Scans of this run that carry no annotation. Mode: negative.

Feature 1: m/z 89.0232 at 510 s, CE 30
**++++, over 50%** 89.023
**+++, 15 to 50%** 72.008	60.992

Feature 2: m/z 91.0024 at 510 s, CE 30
**++++, over 50%** 60.987

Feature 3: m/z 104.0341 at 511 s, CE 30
**++++, over 50%** 74.023	72.008
**+++, 15 to 50%** 104.034

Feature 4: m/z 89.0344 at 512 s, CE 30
**++++, over 50%** 72.008
**+++, 15 to 50%** 89.034

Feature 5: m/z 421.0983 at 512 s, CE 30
**++++, over 50%** 245.043
**+++, 15 to 50%** 152.995
**++, 4 to 15%** 171.006
**+, up to 4%** 78.958

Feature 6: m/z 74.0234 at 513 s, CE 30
**++++, over 50%** 74.023

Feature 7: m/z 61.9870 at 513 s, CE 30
**++++, over 50%** 61.987

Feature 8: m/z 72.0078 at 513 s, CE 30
**++++, over 50%** 72.008
**++, 4 to 15%** 58.286

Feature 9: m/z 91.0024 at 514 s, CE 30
**++++, over 50%** 72.992	72.119	68.711	61.261	53.762	50.172

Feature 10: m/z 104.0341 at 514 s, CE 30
**++++, over 50%** 74.023	72.008
**+++, 15 to 50%** 104.034

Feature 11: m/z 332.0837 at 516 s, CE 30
**++++, over 50%** 61.987

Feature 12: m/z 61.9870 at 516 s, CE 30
**++++, over 50%** 61.987

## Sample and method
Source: Arabidopsis thaliana
Mass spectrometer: Thermo Q Exactive HF hybrid Orbitrap
Preparation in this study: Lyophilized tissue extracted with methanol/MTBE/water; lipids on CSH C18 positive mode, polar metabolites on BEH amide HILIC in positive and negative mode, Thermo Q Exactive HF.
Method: HILIC amide, negative mode
Material: plant tissue
Data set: Arabidopsis Nit1 knockout metabolomics
